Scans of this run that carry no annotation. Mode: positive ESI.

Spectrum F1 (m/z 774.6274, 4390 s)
M/Z          Rel. Int.
183.9848     1000
714.5544     38
731.6440     65
756.5863     109
757.2117     74
757.9417     73

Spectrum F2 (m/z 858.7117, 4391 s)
M/Z          Rel. Int.
183.9774     1000
185.0540     265
186.1360     94
424.4549     40
575.7460     35
579.6432     58
592.6688     67
601.4618     72
602.8132     41
717.7639     46
728.6021     36
770.8728     42
782.7299     44
795.7366     39
798.5808     66
800.4471     50
820.7009     31
840.9014     362
841.7211     147

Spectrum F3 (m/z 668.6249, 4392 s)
M/Z          Rel. Int.
95.1022      442
123.1571     507
150.8907     437
241.1562     462
283.2601     966
311.2910     1000
375.0404     487
398.4881     448

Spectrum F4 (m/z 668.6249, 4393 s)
M/Z          Rel. Int.
218.9167     121
283.3192     471
311.2769     535
312.3109     153
313.3688     96
398.0761     92
402.2574     105
431.4569     100
441.8550     160
475.2983     131
570.6573     139
580.6102     111
596.3873     185
597.9787     98
608.5389     214
609.5475     178
610.4543     169
614.8049     97
622.6699     119
632.7353     354
633.3977     151
636.4125     89
640.3610     273
641.6705     431
643.8139     138
649.9216     208
650.6340     1000
651.2943     213
660.1890     160

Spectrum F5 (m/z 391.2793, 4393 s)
M/Z          Rel. Int.
113.1249     297
148.9821     825
167.0021     216
261.1185     231
279.1346     1000
373.2584     104

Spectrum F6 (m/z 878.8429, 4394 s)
M/Z          Rel. Int.
184.0971     62
577.6003     126
578.9013     32
579.5787     121
605.6752     54
819.7574     1000
820.7316     113
860.8806     35
861.8597     32

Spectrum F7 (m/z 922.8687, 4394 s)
M/Z          Rel. Int.
95.0843      250
97.0999      141
109.0997     225
111.1151     90
123.1152     156
125.1310     40
137.1306     74
151.1459     44
184.0703     216
211.2017     33
239.2330     82
509.4474     88
523.4638     268
537.4790     438
551.4948     175
565.5082     82
607.5583     60
621.5717     185
635.5869     183
649.6033     1000
663.6183     595
677.6338     399
691.6556     31

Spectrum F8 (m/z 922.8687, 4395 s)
M/Z          Rel. Int.
523.5156     198
537.4966     329
551.5364     183
565.6667     91
579.6150     49
593.7003     53
607.6788     40
621.7529     170
635.6798     143
641.7129     40
649.6331     1000
650.2762     44
663.6827     518
677.7264     380
691.5439     46
904.8660     70
905.8945     44
922.8713     910

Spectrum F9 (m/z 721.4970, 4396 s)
M/Z          Rel. Int.
184.0261     1000
184.9749     303
325.2972     67
381.4543     30
397.3244     44
436.2684     36
442.4929     37
478.4482     43
511.5064     32
521.3521     40
524.4983     53
533.5740     127
549.4022     45
580.3325     45
588.5443     34
594.4130     84
595.4352     195
633.8258     72
649.7128     44
661.5161     108
663.5200     43
665.4042     110
678.8168     95
684.6597     51
685.6381     107
702.9075     282
703.7322     329
704.5334     81
713.3163     30

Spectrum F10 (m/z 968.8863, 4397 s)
M/Z          Rel. Int.
433.1176     82
440.4487     78
601.7285     96
621.7256     286
632.5513     115
647.7598     111
681.6794     120
683.4582     99
685.8290     69
686.6952     82
695.7990     95
709.7905     99
711.6255     103
713.7489     85
716.5029     102
856.8369     203
867.6548     70
883.9764     168
890.9900     111
894.9000     70
908.1392     301
908.9873     136
910.0022     308
912.1313     119
912.9011     110
919.1852     130
922.8987     130
924.2930     270
925.2382     165
932.5975     76
933.2158     93
940.0101     91
941.0957     97
950.0831     312
951.0251     899
951.9860     1000

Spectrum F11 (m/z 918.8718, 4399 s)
M/Z          Rel. Int.
304.3566     64
320.0011     62
383.3862     133
408.8221     126
421.9571     90
578.6957     115
589.4582     79
591.7231     88
605.5571     103
607.7511     125
631.9137     83
645.8004     334
647.7584     89
659.7714     303
661.6738     103
667.3776     84
680.6788     109
698.2441     109
713.7881     147
734.4729     105
771.7393     84
777.2715     122
790.9436     68
817.3164     96
825.1244     201
859.2401     131
860.7236     265
862.5575     102
866.2281     77
881.7385     143
883.8322     273
891.1591     119
900.3396     176
901.4894     1000
902.3308     662
903.0829     87

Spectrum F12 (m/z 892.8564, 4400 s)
M/Z          Rel. Int.
285.7351     72
335.1915     84
410.8848     129
445.4913     117
464.4134     115
490.1053     206
537.3807     86
580.7026     138
593.8086     111
595.4807     85
607.7231     81
608.8583     140
621.4967     164
636.8867     204
639.2574     195
640.3506     258
648.5403     80
670.7798     120
679.4684     182
685.7512     115
740.0529     152
749.6876     162
781.0199     237
795.0426     73
800.7167     114
812.9243     76
832.9144     117
833.8226     688
834.9235     148
857.5229     338
861.0416     113
863.0614     72
874.6937     1000
875.9771     147
883.8169     86
891.0840     93

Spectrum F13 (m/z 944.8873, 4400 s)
M/Z          Rel. Int.
284.1653     56
563.6255     120
591.6168     235
603.6377     55
606.5412     96
617.7017     169
645.6744     382
647.7823     122
660.8149     85
671.5123     67
672.5801     108
673.9467     120
688.3829     87
716.8965     59
753.7988     63
765.0001     60
771.6542     60
812.8146     143
832.9175     67
866.2313     76
884.8473     120
885.5118     111
895.5876     69
896.9646     129
899.6533     68
900.9365     105
903.0151     87
908.7722     197
910.2229     103
911.2312     90
914.3274     69
923.1527     56
924.0220     68
926.9979     569
927.9639     1000
930.5754     73

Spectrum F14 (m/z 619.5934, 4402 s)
M/Z          Rel. Int.
93.0686      47
95.0843      417
97.0999      1000
107.0841     54
109.0997     302
111.1153     418
121.0995     132
123.1152     155
125.1307     75
135.1148     107
137.1306     66
149.1301     67
163.1458     38
619.5948     87

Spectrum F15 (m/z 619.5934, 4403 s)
M/Z          Rel. Int.
135.1286     127
149.1907     82
155.1922     137
169.1838     76
183.1413     107
197.2159     126
223.1588     124
225.2690     167
247.3002     82
263.3248     153
265.2641     118
279.3231     61
281.2851     294
289.3422     128
297.2986     87
307.3337     162
309.3664     121
319.6656     52
335.3423     231
345.3233     623
349.2244     59
351.4167     99
363.3531     1000
373.4153     167
377.4172     66
401.7063     64
405.3893     48
512.5435     57
516.7111     52
521.5038     98
545.4238     48
561.4434     50
576.5196     83
583.3025     52
601.5459     170
602.5835     172

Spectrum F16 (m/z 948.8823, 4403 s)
M/Z          Rel. Int.
95.0842      565
97.0998      352
109.0997     467
111.0791     56
111.1152     210
121.0993     262
123.1151     310
135.1147     216
137.1304     180
149.1293     91
184.0703     212
219.2067     94
237.2182     91
239.2331     135
251.2320     95
265.2486     133
311.2887     82
313.2707     170
439.4041     108
535.4637     147
549.4788     578
551.4937     86
563.4938     572
577.5092     237
591.5155     93
635.5897     62
647.5786     106
649.6019     642
661.6009     116
663.6194     401
667.5942     59
675.6174     1000
677.6337     898
689.6317     208
691.6469     87
703.6431     202

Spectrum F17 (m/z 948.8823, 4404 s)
M/Z          Rel. Int.
308.1192     31
535.5800     77
549.5122     305
563.4893     372
577.6525     216
591.5582     61
593.7837     34
611.6897     41
619.6439     37
635.5310     38
639.7504     47
645.6714     69
647.6342     93
649.7468     559
661.8046     190
663.7043     350
667.7278     221
669.8967     34
675.6659     738
677.6982     1000
689.7533     232
691.8256     122
693.7725     54
695.5792     45
703.7483     250
930.4470     48
931.1892     107
932.1357     213

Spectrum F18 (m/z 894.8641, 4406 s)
M/Z          Rel. Int.
426.6842     87
462.2463     115
509.4647     93
523.3485     105
551.3975     83
565.2772     90
567.5727     174
570.2654     111
572.3751     94
594.7649     111
597.6769     104
613.3408     146
621.6790     158
624.6147     80
635.7424     228
649.6875     374
663.8241     82
677.6239     116
711.7659     198
727.7502     103
809.8604     86
815.6735     89
821.3245     165
833.7557     97
835.6379     862
836.7482     352
837.8623     86
850.5740     140
852.3848     117
853.9513     146
865.6647     118
875.9897     118
876.9170     1000
877.8220     702
879.1470     152
887.4424     86

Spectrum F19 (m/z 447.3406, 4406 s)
M/Z          Rel. Int.
99.1226      94
141.0481     645
148.9632     44
289.0541     1000
307.1696     328
391.2249     36
405.2160     36
429.3710     149
430.4217     46

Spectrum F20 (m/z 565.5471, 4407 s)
M/Z          Rel. Int.
95.0843      405
97.0999      280
99.1158      75
109.0998     371
111.1154     128
112.1191     51
123.1153     231
133.0834     50
137.1313     70
151.1451     45
181.7811     34
207.9624     55
239.2336     214
257.2429     94
281.2911     250
282.2751     1000
297.2750     165
299.3015     354
309.3221     239
310.3061     972
327.3333     306
427.3297     59
494.8601     39
565.5516     509

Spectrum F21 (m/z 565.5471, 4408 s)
M/Z          Rel. Int.
141.0944     71
155.1864     91
169.1800     165
197.1937     85
211.2039     30
263.3222     35
281.3046     526
282.2825     171
297.2588     152
299.3426     137
308.3475     34
309.3210     1000
319.3892     32
327.4026     115
355.2479     33
469.4266     45
489.4429     45
505.3878     64
507.3365     83
529.6987     59
537.4324     30
546.9662     39
547.7054     536
548.4102     489

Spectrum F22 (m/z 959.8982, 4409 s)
M/Z          Rel. Int.
338.1361     142
377.0921     156
426.3827     189
478.4292     183
531.6229     208
549.5598     178
560.9385     141
570.2439     235
575.6964     235
604.8695     173
624.2961     147
660.5290     162
691.6616     308
698.5739     170
801.9690     209
807.2357     237
821.0707     157
828.2445     308
848.2137     525
858.5682     193
884.8975     242
890.2394     146
897.0892     158
900.4856     284
914.0461     155
915.6479     193
917.1283     193
918.0197     361
918.9669     248
921.5759     256
923.1000     345
924.2264     148
924.9293     162
941.8254     1000
943.0624     762
943.8376     452

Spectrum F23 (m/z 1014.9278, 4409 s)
M/Z          Rel. Int.
95.0843      183
97.0999      111
107.0839     34
109.0997     136
111.1153     77
121.0994     109
123.1152     85
135.1148     120
137.1306     44
149.1302     67
151.1458     31
247.2386     62
265.2487     208
293.2800     35
339.2848     39
349.3408     48
377.3724     113
603.5255     522
605.5408     52
631.5565     220
659.5851     51
687.6177     218
713.6315     41
715.6495     1000

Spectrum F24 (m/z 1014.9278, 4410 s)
M/Z          Rel. Int.
603.5542     540
605.7181     56
631.6949     229
659.7311     65
687.6569     248
713.7054     79
715.7098     1000
741.8088     43
996.9268     42
997.9849     355

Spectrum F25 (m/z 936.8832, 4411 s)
M/Z          Rel. Int.
95.0843      319
96.0877      36
97.0999      175
109.0997     237
110.1026     38
111.1153     99
123.1150     159
124.1179     31
125.1314     52
137.1305     92
151.1460     43
239.2329     109
240.2368     38
524.4659     59
537.4798     53
538.4821     67
551.4954     167
552.4977     292
579.5257     178
580.5275     286
607.5560     96
608.5594     183
635.5870     249
636.5916     603
649.6049     34
650.6039     65
663.6178     376
664.6224     1000
677.6330     36
678.6382     120
692.6535     99

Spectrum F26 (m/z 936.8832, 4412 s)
M/Z          Rel. Int.
538.5256     89
551.4849     192
552.5914     269
579.5979     188
580.5798     302
607.6993     133
608.6235     216
635.6760     195
636.6671     417
650.6627     47
663.6862     391
664.6799     1000
665.6858     33
677.7515     63
678.6995     141
691.9147     37
692.7328     74
919.2489     30
920.1266     42

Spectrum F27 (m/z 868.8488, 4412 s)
M/Z          Rel. Int.
124.9984     30
184.0706     1000

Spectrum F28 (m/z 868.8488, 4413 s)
M/Z          Rel. Int.
177.1820     149
184.1047     388
298.2299     183
339.3859     98
464.5015     132
501.5324     102
585.5275     124
586.5399     108
588.7720     161
602.7653     136
614.7509     140
627.4412     113
628.8475     124
636.6268     214
673.0923     150
684.4408     251
686.2943     213
729.3772     137
753.6934     166
756.9304     191
759.7742     129
791.9088     109
808.6699     137
809.7583     606
810.9456     258
815.0145     96
826.7118     169
827.9449     119
838.7025     128
841.0824     105
850.2356     461
850.8821     1000
851.8680     489
859.9827     160
861.1816     175
862.8983     193

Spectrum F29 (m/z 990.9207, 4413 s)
M/Z          Rel. Int.
95.0843      324
96.0873      67
97.1000      178
109.0997     269
110.1030     56
111.1152     104
121.0995     130
123.1152     120
135.1148     126
137.1302     71
149.1302     80
247.2380     60
265.2485     240
266.2516     141
325.3056     47
377.3730     53
378.3746     47
390.0291     50
398.9905     124
577.5094     110
578.5143     304
579.5168     206
603.5273     113
604.5291     318
605.5338     287
606.5428     147
607.5482     151
638.9636     72
662.6075     73
663.6135     81
688.6235     94
689.6302     290
690.6378     770
691.6401     1000
716.6509     181
717.6570     302

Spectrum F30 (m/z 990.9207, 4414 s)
M/Z          Rel. Int.
576.7539     43
577.5525     168
578.5787     298
579.5521     257
603.5861     164
604.5761     336
605.6053     364
606.5605     199
607.5818     104
661.6344     32
662.7325     77
663.7394     69
687.8252     47
688.6866     138
689.6840     363
690.6854     1000
691.7219     949
692.8004     33
715.6080     35
716.6963     211
717.6881     299
718.7885     54
719.7524     35
973.0173     108
973.9780     402

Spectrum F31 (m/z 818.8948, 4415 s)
M/Z          Rel. Int.
183.9520     480
186.1295     83
245.1295     55
287.1258     84
291.0348     61
304.2296     68
309.1845     167
312.3122     58
367.3918     91
378.2574     73
450.4442     208
528.3582     89
547.5166     52
575.4304     116
585.0099     55
631.7742     60
633.6892     154
658.4524     71
676.6829     66
691.8656     65
706.6313     305
708.9602     163
726.2144     127
728.5538     85
759.5096     210
769.8887     61
772.7010     224
777.0031     256
783.8759     102
787.5438     78
794.0603     87
795.9020     253
800.6880     1000
801.6116     834
802.5432     195
812.0326     131

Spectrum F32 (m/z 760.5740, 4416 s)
M/Z          Rel. Int.
183.9915     1000
281.0972     52
282.0269     41
283.0859     35
431.0575     40
504.1266     44
505.1876     53
547.4371     38
619.6829     37
702.7372     32
741.9998     68
742.7977     100
743.7582     65

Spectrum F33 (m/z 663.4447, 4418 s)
M/Z          Rel. Int.
551.3468     155
607.3815     1000
608.1157     32

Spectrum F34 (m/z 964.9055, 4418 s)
M/Z          Rel. Int.
95.0843      595
96.0875      88
97.0999      264
98.1032      87
109.0997     448
110.1033     121
111.1153     173
121.0995     158
123.1151     283
124.1181     107
135.1151     122
137.1303     141
239.2337     132
240.2384     68
247.2388     71
265.2490     169
266.2520     72
291.2277     140
311.2913     93
550.4819     107
551.4844     160
577.5101     251
578.5141     852
579.5161     640
607.5527     71
662.6030     96
663.6136     376
664.6224     688
665.6253     894
677.6320     62
689.6304     153
690.6380     758
691.6416     1000
692.6505     111
693.6617     169
719.6723     98

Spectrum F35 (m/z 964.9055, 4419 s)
M/Z          Rel. Int.
445.0801     43
550.5078     181
551.5792     130
552.5857     43
564.7280     31
565.5852     40
577.6130     328
578.5881     774
579.5740     693
580.6202     37
581.5958     44
606.6349     63
607.7245     122
635.6326     88
636.9242     45
661.5872     32
662.6807     162
663.6667     287
664.6774     627
665.6609     823
677.6253     118
679.6810     38
689.7186     148
690.7219     540
691.6834     1000
692.7642     137
693.7906     164
705.8405     44
718.8176     42
719.8124     108
879.7474     32
928.9303     47
929.8000     45
946.7325     173
947.9458     288

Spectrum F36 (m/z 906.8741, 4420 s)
M/Z          Rel. Int.
184.0153     338
342.1854     100
441.2935     107
549.5090     119
561.6940     107
597.3690     157
599.6481     83
601.3611     88
605.6398     180
606.6936     270
607.6967     136
608.6528     180
623.4958     80
624.5579     136
626.5029     99
627.6150     185
631.9255     144
644.5237     116
648.8478     92
657.8434     125
664.7574     125
786.9714     90
795.9202     91
815.9277     108
847.6385     183
848.9161     331
850.0677     240
857.7169     94
860.7825     132
864.5570     210
865.7344     137
869.2258     208
875.5486     188
889.5875     1000
890.4807     256
891.2209     145

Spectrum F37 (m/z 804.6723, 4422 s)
M/Z          Rel. Int.
184.0169     1000
185.0689     74
186.0455     41
410.4682     38
566.5581     36
591.4571     42
786.8263     136
787.8099     62
795.8679     33

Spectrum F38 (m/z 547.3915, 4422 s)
M/Z          Rel. Int.
95.0844      53
109.0996     48
121.0630     37
123.1154     37
133.0839     81
193.0102     511
263.0125     31
305.1340     1000

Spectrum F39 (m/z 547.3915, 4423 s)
M/Z          Rel. Int.
192.9654     32
305.0962     1000
323.1140     214
417.2803     51
435.2227     574
487.3177     51
529.5306     155
530.4211     292

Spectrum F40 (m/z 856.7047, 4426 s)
M/Z          Rel. Int.
184.0015     1000
838.6959     82

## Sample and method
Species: Homo sapiens
Mass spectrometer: LTQ Orbitrap Velos
Study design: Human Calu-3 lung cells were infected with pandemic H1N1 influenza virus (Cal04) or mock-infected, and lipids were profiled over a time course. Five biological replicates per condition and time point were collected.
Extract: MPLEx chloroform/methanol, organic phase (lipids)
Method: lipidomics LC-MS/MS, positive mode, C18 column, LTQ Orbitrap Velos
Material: cultured lung cells, lipid extract
Strain: Calu-3
Treatment: mock infection
Time: 0 h
Study: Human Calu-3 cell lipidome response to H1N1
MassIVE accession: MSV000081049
